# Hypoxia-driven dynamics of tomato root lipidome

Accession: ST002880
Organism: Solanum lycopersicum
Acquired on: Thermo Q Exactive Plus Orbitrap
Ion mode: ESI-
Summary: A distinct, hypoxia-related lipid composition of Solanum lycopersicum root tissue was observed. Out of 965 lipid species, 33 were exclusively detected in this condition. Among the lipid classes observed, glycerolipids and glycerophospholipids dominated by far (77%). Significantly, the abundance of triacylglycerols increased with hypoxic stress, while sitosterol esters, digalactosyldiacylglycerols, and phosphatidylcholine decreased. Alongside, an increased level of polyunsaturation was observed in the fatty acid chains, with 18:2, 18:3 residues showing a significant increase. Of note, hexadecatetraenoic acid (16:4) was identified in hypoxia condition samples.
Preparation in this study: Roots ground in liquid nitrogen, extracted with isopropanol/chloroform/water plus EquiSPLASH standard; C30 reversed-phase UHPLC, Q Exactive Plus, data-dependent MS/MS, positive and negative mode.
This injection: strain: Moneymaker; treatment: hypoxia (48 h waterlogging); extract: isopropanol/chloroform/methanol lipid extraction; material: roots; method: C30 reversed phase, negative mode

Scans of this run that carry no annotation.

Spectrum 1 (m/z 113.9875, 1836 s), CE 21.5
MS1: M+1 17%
57.0330	38
59.0487	60
68.9942	999
69.9976	896
97.9301	35
113.9876	194

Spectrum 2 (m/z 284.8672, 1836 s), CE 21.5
112.9841	104
158.8888	129
252.8768	999
284.8678	58

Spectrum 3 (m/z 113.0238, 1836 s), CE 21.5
68.9942	999

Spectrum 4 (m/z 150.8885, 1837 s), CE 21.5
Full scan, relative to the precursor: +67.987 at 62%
93.0331	55
118.8984	999
136.0149	43
150.8886	340

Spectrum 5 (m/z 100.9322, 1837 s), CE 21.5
55.9524	13
56.0354	12
57.8978	15
100.9320	999

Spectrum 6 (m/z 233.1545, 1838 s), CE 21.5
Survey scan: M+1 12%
100.9244	22
112.9840	109
120.0061	16
138.9987	327
157.8843	19
165.0179	22
176.9417	17
180.8426	16
188.9414	86
200.9393	60
201.8788	30
201.9398	70
233.1544	999

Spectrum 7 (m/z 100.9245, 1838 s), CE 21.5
53.0232	25
57.0330	23
100.9245	999

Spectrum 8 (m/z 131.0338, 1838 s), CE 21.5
59.0121	209
61.9867	182
64.9235	187
87.0435	699
99.9242	772
113.9171	205
113.9247	999
131.0336	305

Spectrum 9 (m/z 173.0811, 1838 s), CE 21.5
59.0124	91
61.9867	78
70.8854	410
71.0120	78
76.9575	134
78.9530	121
111.0800	517
112.9843	246
129.8779	161
173.0811	999

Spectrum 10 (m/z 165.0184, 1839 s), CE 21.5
50.0239	66
51.9491	65
121.0281	999
165.0181	196

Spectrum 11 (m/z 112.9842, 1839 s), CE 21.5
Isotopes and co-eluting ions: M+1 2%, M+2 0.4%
68.9942	999
112.9842	93

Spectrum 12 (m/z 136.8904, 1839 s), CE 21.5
85.9214	14
93.0330	82
93.0442	51
131.1033	13
132.1056	12
136.8904	999

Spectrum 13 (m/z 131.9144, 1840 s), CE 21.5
99.9245	172
100.9319	44
115.9193	999
119.9897	32

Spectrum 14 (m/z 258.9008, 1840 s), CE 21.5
60.0580	38
81.9099	42
99.9244	61
164.8880	441
168.8338	39
200.8581	999
226.8082	61

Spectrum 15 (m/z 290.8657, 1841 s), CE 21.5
164.8878	93
258.8756	999
290.8661	37

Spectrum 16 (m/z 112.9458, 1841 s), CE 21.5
68.9942	999

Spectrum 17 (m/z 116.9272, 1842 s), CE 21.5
73.0279	7
99.9243	98
100.9245	9
116.9271	999

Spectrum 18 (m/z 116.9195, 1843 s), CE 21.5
73.0280	108
99.9243	999
100.9243	76

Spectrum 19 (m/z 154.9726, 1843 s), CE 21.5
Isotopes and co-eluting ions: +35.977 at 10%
58.9899	123
60.9856	241
68.9941	136
112.9842	999

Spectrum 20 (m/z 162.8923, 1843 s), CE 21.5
99.0562	39
118.9913	178
119.0489	49
154.0605	45
162.8925	999

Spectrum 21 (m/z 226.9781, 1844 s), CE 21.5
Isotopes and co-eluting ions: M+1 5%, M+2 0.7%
68.9942	80
112.9842	999

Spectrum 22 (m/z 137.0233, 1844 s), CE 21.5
93.0333	712
93.0442	501
108.0205	140
108.1300	143
137.0230	999

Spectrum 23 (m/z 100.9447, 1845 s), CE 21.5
78.0003	28
100.9446	999

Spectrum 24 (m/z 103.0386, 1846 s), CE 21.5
57.0331	999
59.0488	363
61.9869	77
103.0387	152

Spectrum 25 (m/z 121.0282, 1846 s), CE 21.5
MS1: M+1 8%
61.9869	36
94.0284	27
121.0282	999

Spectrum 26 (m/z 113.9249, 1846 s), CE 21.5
59.0487	41
68.9942	999
69.9976	854
97.9297	42
113.9248	314

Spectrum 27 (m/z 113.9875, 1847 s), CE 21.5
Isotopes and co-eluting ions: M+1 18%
59.0485	41
68.9942	999
69.9976	904
97.9296	34
113.9876	207

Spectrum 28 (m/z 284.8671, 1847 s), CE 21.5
112.9842	138
158.8893	91
252.8769	999
284.8680	34

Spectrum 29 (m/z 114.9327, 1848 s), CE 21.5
59.0485	31
68.9942	518
97.9298	150
99.9244	280
114.9327	999

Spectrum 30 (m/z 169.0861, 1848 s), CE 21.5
71.0486	90
97.0639	63
125.0599	75
125.0959	999
134.8630	95
134.8937	206
169.0861	375

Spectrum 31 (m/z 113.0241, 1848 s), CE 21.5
68.9942	999

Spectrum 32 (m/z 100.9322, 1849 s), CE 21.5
80.9569	13
100.9320	999

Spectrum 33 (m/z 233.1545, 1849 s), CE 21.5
69.0841	15
76.0448	19
80.9043	16
112.9842	115
138.9988	288
144.9507	18
149.0473	14
158.9306	16
159.8929	20
176.9411	27
188.9415	53
200.9397	66
201.8800	22
201.9407	48
202.7595	15
233.1543	999

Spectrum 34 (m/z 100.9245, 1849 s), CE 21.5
76.0830	25
100.9245	999

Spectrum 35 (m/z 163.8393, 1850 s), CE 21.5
85.0628	42
118.9229	55
143.0997	38
163.8392	999

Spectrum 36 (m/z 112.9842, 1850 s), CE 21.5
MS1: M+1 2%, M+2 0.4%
68.9942	999
112.9842	94

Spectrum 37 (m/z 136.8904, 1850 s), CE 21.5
93.0331	86
93.0442	52
94.0291	12
136.8905	999

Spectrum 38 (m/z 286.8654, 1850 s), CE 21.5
112.9842	102
138.9313	31
160.8879	98
254.8754	999
255.8748	31
286.8652	67

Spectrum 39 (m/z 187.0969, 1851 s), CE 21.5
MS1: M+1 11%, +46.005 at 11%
59.0124	39
71.9399	39
72.9968	38
99.9241	97
115.9195	51
116.9267	42
125.0958	438
129.9351	52
142.8967	136
143.8977	141
158.8920	216
159.8926	249
187.0969	999

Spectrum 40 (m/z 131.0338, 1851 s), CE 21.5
85.0644	325
87.0434	884
99.9245	903
113.9249	999
131.0339	252

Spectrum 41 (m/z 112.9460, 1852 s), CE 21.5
68.9942	999

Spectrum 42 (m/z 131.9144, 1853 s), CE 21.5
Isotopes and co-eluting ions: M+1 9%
70.6703	95
70.6747	90
99.9244	163
100.9320	48
115.9194	999

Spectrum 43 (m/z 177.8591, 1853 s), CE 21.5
116.9196	29
177.8591	999

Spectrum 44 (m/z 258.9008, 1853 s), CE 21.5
53.0051	50
60.9287	47
164.8881	668
200.8583	999
226.8083	93

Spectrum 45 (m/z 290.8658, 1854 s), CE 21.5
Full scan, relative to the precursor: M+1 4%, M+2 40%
164.8880	105
258.8756	999
290.8656	30

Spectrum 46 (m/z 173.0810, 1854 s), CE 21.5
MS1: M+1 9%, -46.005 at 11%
78.9530	134
111.0802	554
112.9842	206
129.0903	83
129.8779	150
146.1343	56
173.0810	999

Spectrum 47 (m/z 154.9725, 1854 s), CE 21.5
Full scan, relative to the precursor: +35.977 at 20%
58.9899	124
60.9856	310
68.9941	153
111.0439	33
112.9842	999
154.9726	42

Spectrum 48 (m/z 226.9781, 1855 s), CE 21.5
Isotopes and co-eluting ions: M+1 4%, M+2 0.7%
68.9942	73
112.9842	999

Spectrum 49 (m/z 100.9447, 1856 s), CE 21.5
99.9244	409
100.9245	707
100.9321	999
100.9446	667

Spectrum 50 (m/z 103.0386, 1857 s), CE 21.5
57.0331	999
59.0487	311
61.9870	95
100.9244	139
103.0387	234

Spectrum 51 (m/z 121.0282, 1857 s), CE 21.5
52.2774	33
53.1182	32
59.7257	28
67.7117	34
70.4987	262
107.9292	43
121.0282	999
